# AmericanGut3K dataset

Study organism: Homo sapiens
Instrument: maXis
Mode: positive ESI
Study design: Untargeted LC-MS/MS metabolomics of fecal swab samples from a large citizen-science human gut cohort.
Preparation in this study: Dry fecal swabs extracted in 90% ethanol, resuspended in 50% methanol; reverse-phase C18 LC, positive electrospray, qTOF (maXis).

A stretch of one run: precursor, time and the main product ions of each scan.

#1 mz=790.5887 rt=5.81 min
117.090 ... 46 / 184.077 ... 23 / 282.995 ... 20 / 563.417 ... 18 / 607.982 ... 17 / 657.476 ... 17 / 679.476 ... 26 / 774.554 ... 23 / 788.995 ... 18 / 790.584 ... 100

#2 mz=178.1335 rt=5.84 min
91.056 ... 17 / 92.058 ... 25 / 109.063 ... 15 / 119.052 ... 100 / 120.050 ... 25 / 149.968 ... 12 / 156.973 ... 17 / 172.946 ... 18

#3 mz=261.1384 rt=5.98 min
145.067 ... 100 / 204.066 ... 69 / 259.280 ... 69

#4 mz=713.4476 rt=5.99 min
189.108 ... 8 / 225.030 ... 8 / 252.071 ... 10 / 348.179 ... 8 / 383.201 ... 9 / 410.292 ... 8 / 608.122 ... 8 / 613.159 ... 10 / 710.502 ... 9 / 713.446 ... 100

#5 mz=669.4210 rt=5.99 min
376.201 ... 7 / 391.203 ... 8 / 547.315 ... 7 / 611.179 ... 6 / 621.040 ... 8 / 622.027 ... 21 / 665.991 ... 7 / 666.096 ... 8 / 667.409 ... 7 / 669.417 ... 100

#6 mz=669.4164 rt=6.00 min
230.159 ... 6 / 273.136 ... 6 / 341.026 ... 6 / 417.209 ... 9 / 446.983 ... 7 / 587.505 ... 8 / 622.033 ... 18 / 630.090 ... 7 / 633.229 ... 7 / 669.413 ... 100

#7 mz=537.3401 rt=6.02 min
133.085 ... 6 / 179.022 ... 6 / 227.939 ... 5 / 414.770 ... 6 / 458.360 ... 5 / 489.082 ... 6 / 491.073 ... 6 / 491.144 ... 10 / 499.182 ... 8 / 537.343 ... 100

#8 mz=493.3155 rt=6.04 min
82.940 ... 8 / 169.129 ... 7 / 184.887 ... 8 / 236.909 ... 7 / 256.962 ... 13 / 261.152 ... 10 / 346.135 ... 7 / 427.242 ... 9 / 490.750 ... 13 / 493.315 ... 100

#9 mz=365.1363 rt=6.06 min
116.913 ... 4 / 225.182 ... 6 / 227.949 ... 4 / 239.255 ... 4 / 358.230 ... 6 / 362.710 ... 8 / 363.259 ... 12 / 365.138 ... 100

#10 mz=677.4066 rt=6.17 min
177.107 ... 8 / 270.167 ... 9 / 336.122 ... 9 / 337.900 ... 8 / 533.071 ... 8 / 631.396 ... 11 / 651.003 ... 7 / 668.903 ... 7 / 673.885 ... 7 / 677.406 ... 100

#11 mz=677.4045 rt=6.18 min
87.046 ... 6 / 166.927 ... 6 / 189.096 ... 7 / 287.192 ... 5 / 365.284 ... 6 / 373.123 ... 5 / 674.441 ... 7 / 675.477 ... 7 / 675.615 ... 5 / 677.402 ... 100

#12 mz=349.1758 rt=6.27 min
77.006 ... 8 / 101.060 ... 12 / 113.131 ... 7 / 164.917 ... 9 / 224.060 ... 7 / 227.195 ... 8 / 249.216 ... 7 / 307.185 ... 11 / 347.251 ... 8 / 349.178 ... 100

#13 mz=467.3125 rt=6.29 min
81.069 ... 11 / 186.122 ... 8 / 283.142 ... 12 / 303.256 ... 8 / 350.787 ... 6 / 363.208 ... 7 / 371.246 ... 9 / 373.795 ... 7 / 393.135 ... 7 / 467.314 ... 100

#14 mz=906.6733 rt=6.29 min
87.038 ... 35 / 223.762 ... 25 / 234.896 ... 25 / 301.142 ... 24 / 308.924 ... 21 / 493.202 ... 20 / 631.371 ... 23 / 777.046 ... 23 / 888.890 ... 21 / 906.680 ... 100

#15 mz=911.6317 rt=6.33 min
262.077 ... 2 / 295.224 ... 4 / 304.929 ... 3 / 381.999 ... 3 / 445.280 ... 3 / 459.230 ... 2 / 485.275 ... 2 / 574.232 ... 2 / 907.673 ... 7 / 911.633 ... 100

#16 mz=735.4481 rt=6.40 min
79.046 ... 10 / 87.044 ... 11 / 145.181 ... 12 / 181.121 ... 9 / 258.864 ... 8 / 343.199 ... 8 / 367.251 ... 8 / 689.445 ... 14 / 732.523 ... 8 / 735.447 ... 100

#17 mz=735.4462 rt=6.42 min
285.158 ... 9 / 310.238 ... 10 / 313.218 ... 10 / 437.187 ... 12 / 689.444 ... 17 / 690.471 ... 17 / 691.460 ... 9 / 732.486 ... 12 / 732.603 ... 8 / 735.450 ... 100

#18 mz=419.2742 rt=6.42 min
175.018 ... 8 / 175.146 ... 10 / 234.921 ... 6 / 331.199 ... 5 / 363.158 ... 6 / 371.253 ... 6 / 375.009 ... 6 / 381.185 ... 6 / 417.252 ... 11 / 419.277 ... 100

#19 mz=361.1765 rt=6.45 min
133.031 ... 4 / 155.123 ... 4 / 177.088 ... 4 / 216.929 ... 5 / 265.251 ... 5 / 283.835 ... 5 / 342.226 ... 4 / 359.211 ... 4 / 359.282 ... 4 / 361.176 ... 100

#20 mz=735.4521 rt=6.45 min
140.956 ... 5 / 307.123 ... 7 / 338.245 ... 6 / 360.140 ... 4 / 416.026 ... 5 / 438.211 ... 4 / 573.373 ... 9 / 585.401 ... 6 / 631.396 ... 6 / 735.452 ... 100

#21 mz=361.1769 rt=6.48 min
80.949 ... 8 / 95.084 ... 7 / 155.087 ... 6 / 249.119 ... 7 / 251.237 ... 8 / 255.229 ... 13 / 261.195 ... 7 / 289.117 ... 7 / 359.263 ... 9 / 361.179 ... 100

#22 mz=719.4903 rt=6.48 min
128.954 ... 7 / 269.220 ... 5 / 357.294 ... 5 / 376.760 ... 6 / 529.813 ... 9 / 535.022 ... 7 / 582.063 ... 9 / 677.443 ... 6 / 715.521 ... 5 / 719.483 ... 100

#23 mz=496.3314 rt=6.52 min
83.085 ... 8 / 85.098 ... 10 / 89.061 ... 9 / 288.924 ... 10 / 313.191 ... 13 / 316.155 ... 9 / 344.764 ... 9 / 347.840 ... 8 / 419.787 ... 9 / 496.333 ... 100

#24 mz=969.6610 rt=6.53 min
99.080 ... 6 / 103.049 ... 6 / 180.123 ... 7 / 519.279 ... 10 / 632.976 ... 7 / 692.076 ... 11 / 874.513 ... 9 / 880.731 ... 6 / 967.814 ... 8 / 969.671 ... 100

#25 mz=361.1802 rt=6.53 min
108.088 ... 9 / 133.027 ... 8 / 251.233 ... 6 / 267.254 ... 6 / 319.870 ... 9 / 328.275 ... 7 / 336.832 ... 5 / 361.180 ... 100

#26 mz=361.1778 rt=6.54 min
93.070 ... 7 / 255.241 ... 8 / 293.829 ... 6 / 318.689 ... 8 / 329.145 ... 6 / 335.184 ... 9 / 341.264 ... 7 / 342.248 ... 6 / 343.310 ... 5 / 361.179 ... 100

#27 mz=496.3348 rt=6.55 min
157.100 ... 8 / 177.112 ... 7 / 186.120 ... 10 / 215.149 ... 11 / 242.282 ... 11 / 244.161 ... 11 / 283.171 ... 9 / 373.213 ... 11 / 436.003 ... 11 / 496.332 ... 100

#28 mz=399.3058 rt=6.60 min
103.045 ... 14 / 137.098 ... 5 / 143.012 ... 5 / 243.941 ... 9 / 327.960 ... 7 / 342.778 ... 6 / 366.999 ... 10 / 367.988 ... 10 / 397.302 ... 12 / 399.311 ... 100

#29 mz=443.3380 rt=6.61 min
189.163 ... 7 / 303.028 ... 6 / 304.967 ... 10 / 320.841 ... 6 / 341.245 ... 5 / 371.212 ... 5 / 385.866 ... 9 / 399.193 ... 5 / 434.952 ... 6 / 443.337 ... 100

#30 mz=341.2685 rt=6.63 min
87.061 ... 7 / 95.090 ... 6 / 128.952 ... 6 / 149.133 ... 5 / 183.124 ... 8 / 211.206 ... 8 / 280.261 ... 7 / 296.296 ... 6 / 339.190 ... 6 / 341.264 ... 100

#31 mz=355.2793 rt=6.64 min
85.064 ... 7 / 101.064 ... 13 / 114.081 ... 7 / 235.243 ... 7 / 253.236 ... 8 / 331.308 ... 33 / 338.366 ... 12 / 347.302 ... 8 / 349.309 ... 7 / 355.283 ... 100

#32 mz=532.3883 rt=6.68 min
89.059 ... 9 / 109.000 ... 11 / 201.053 ... 20 / 243.286 ... 13 / 259.929 ... 11 / 264.279 ... 11 / 492.993 ... 8 / 495.351 ... 7 / 526.673 ... 9 / 532.393 ... 100

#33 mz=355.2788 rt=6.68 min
113.080 ... 6 / 161.115 ... 6 / 277.284 ... 6 / 284.250 ... 7 / 313.285 ... 12 / 331.297 ... 15 / 332.296 ... 7 / 353.193 ... 8 / 353.250 ... 6 / 355.283 ... 100

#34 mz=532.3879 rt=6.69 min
156.987 ... 7 / 182.959 ... 16 / 183.114 ... 13 / 200.912 ... 9 / 287.847 ... 14 / 347.229 ... 22 / 359.044 ... 8 / 510.905 ... 8 / 532.390 ... 100

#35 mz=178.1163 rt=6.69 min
91.055 ... 86 / 119.048 ... 100 / 120.056 ... 35 / 135.087 ... 33 / 141.960 ... 33 / 150.998 ... 28

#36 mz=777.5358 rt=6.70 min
215.179 ... 8 / 305.042 ... 9 / 367.164 ... 7 / 477.239 ... 9 / 727.847 ... 8 / 735.985 ... 8 / 742.424 ... 11 / 744.825 ... 7 / 773.581 ... 7 / 777.536 ... 100

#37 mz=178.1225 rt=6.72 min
119.049 ... 18 / 120.053 ... 14 / 159.967 ... 5 / 161.097 ... 9 / 178.121 ... 100

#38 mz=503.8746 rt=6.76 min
99.079 ... 17 / 115.077 ... 18 / 117.090 ... 100 / 118.092 ... 12 / 175.134 ... 26 / 233.173 ... 17 / 291.211 ... 14 / 311.234 ... 11 / 349.254 ... 26 / 501.335 ... 14

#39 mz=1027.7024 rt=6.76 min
114.077 ... 7 / 176.123 ... 9 / 215.111 ... 8 / 309.175 ... 5 / 433.150 ... 5 / 694.711 ... 8 / 699.392 ... 4 / 977.722 ... 5 / 1025.448 ... 7 / 1027.712 ... 100

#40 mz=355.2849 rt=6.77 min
99.062 ... 5 / 131.090 ... 5 / 313.297 ... 6 / 323.879 ... 6 / 329.920 ... 4 / 331.303 ... 11 / 332.307 ... 5 / 353.226 ... 5 / 353.288 ... 6 / 355.280 ... 100

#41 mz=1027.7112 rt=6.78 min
327.838 ... 9 / 344.238 ... 7 / 354.146 ... 10 / 464.361 ... 6 / 514.037 ... 7 / 771.629 ... 7 / 806.857 ... 8 / 1024.739 ... 10 / 1024.801 ... 8 / 1027.717 ... 100

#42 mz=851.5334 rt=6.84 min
88.047 ... 9 / 243.295 ... 8 / 298.921 ... 7 / 524.968 ... 9 / 742.570 ... 7 / 747.482 ... 10 / 805.525 ... 19 / 806.523 ... 10 / 847.553 ... 7 / 851.532 ... 100

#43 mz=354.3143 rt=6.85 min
85.049 ... 32 / 85.100 ... 30 / 87.027 ... 34 / 113.964 ... 40 / 129.073 ... 34 / 138.054 ... 43 / 313.295 ... 75 / 331.299 ... 100 / 332.307 ... 89 / 354.319 ... 85

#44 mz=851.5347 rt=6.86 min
121.100 ... 6 / 615.346 ... 7 / 636.988 ... 6 / 645.414 ... 7 / 661.861 ... 6 / 792.084 ... 6 / 805.548 ... 12 / 806.533 ... 6 / 848.597 ... 7 / 851.535 ... 100

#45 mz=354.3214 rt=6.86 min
77.006 ... 23 / 107.084 ... 28 / 117.102 ... 23 / 121.069 ... 22 / 305.277 ... 23 / 313.184 ... 20 / 313.296 ... 40 / 331.299 ... 100 / 332.300 ... 44 / 354.323 ... 60

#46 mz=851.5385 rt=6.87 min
452.241 ... 4 / 607.227 ... 4 / 661.381 ... 5 / 702.501 ... 5 / 805.523 ... 12 / 807.536 ... 6 / 847.579 ... 6 / 848.559 ... 5 / 848.607 ... 9 / 851.537 ... 100

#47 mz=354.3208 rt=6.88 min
77.008 ... 15 / 99.093 ... 23 / 131.094 ... 17 / 153.165 ... 16 / 229.104 ... 18 / 269.110 ... 15 / 313.286 ... 54 / 314.292 ... 21 / 331.299 ... 100 / 354.319 ... 59

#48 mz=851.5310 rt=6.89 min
392.264 ... 3 / 438.994 ... 3 / 445.286 ... 3 / 760.517 ... 3 / 766.099 ... 4 / 805.539 ... 11 / 830.939 ... 5 / 847.609 ... 3 / 848.626 ... 5 / 851.538 ... 100

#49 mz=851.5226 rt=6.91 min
175.128 ... 8 / 669.211 ... 6 / 720.951 ... 6 / 781.077 ... 6 / 796.960 ... 7 / 805.529 ... 11 / 806.529 ... 8 / 847.558 ... 9 / 849.753 ... 7 / 851.532 ... 100

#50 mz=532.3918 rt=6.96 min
117.092 ... 100 / 146.111 ... 16 / 166.128 ... 14 / 175.133 ... 85 / 204.153 ... 48 / 233.174 ... 22 / 235.183 ... 13 / 253.025 ... 9 / 291.220 ... 25 / 292.221 ... 14

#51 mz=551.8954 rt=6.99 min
95.089 ... 52 / 117.091 ... 100 / 142.074 ... 30 / 157.044 ... 36 / 157.112 ... 33 / 186.116 ... 29 / 215.145 ... 39 / 291.191 ... 39 / 504.129 ... 34 / 549.325 ... 29

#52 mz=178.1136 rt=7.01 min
91.054 ... 21 / 119.048 ... 100

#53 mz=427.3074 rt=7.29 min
83.085 ... 5 / 127.115 ... 6 / 134.094 ... 4 / 143.926 ... 4 / 149.129 ... 4 / 158.058 ... 6 / 170.012 ... 4 / 344.975 ... 6 / 379.712 ... 5 / 427.305 ... 100

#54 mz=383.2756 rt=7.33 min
127.123 ... 4 / 128.030 ... 7 / 143.016 ... 7 / 156.130 ... 5 / 177.113 ... 5 / 239.014 ... 4 / 342.825 ... 4 / 362.868 ... 5 / 377.356 ... 4 / 383.277 ... 100

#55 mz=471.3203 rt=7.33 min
145.101 ... 62 / 194.879 ... 100 / 341.178 ... 72 / 380.120 ... 79 / 386.705 ... 72 / 391.740 ... 55 / 415.200 ... 69 / 424.718 ... 90 / 468.428 ... 90

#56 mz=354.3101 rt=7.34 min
77.004 ... 11 / 137.070 ... 11 / 163.111 ... 10 / 230.141 ... 10 / 271.111 ... 10 / 295.278 ... 13 / 313.290 ... 26 / 331.302 ... 100 / 332.311 ... 15 / 335.078 ... 10

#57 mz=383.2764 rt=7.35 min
167.975 ... 7 / 221.119 ... 6 / 295.742 ... 7 / 338.340 ... 5 / 363.317 ... 6 / 381.187 ... 11 / 383.275 ... 100

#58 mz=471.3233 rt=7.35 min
117.092 ... 5 / 166.989 ... 8 / 171.137 ... 5 / 231.043 ... 6 / 284.811 ... 6 / 307.088 ... 6 / 419.270 ... 8 / 468.383 ... 5 / 468.420 ... 9 / 471.326 ... 100

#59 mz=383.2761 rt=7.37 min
77.004 ... 9 / 144.957 ... 6 / 164.038 ... 5 / 183.101 ... 5 / 231.179 ... 7 / 347.289 ... 6 / 364.338 ... 8 / 367.277 ... 5 / 381.333 ... 12 / 383.275 ... 100

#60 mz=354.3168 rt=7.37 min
75.026 ... 22 / 77.006 ... 14 / 89.042 ... 16 / 99.062 ... 25 / 141.114 ... 12 / 189.862 ... 12 / 313.290 ... 22 / 331.302 ... 100 / 332.307 ... 33 / 354.319 ... 43
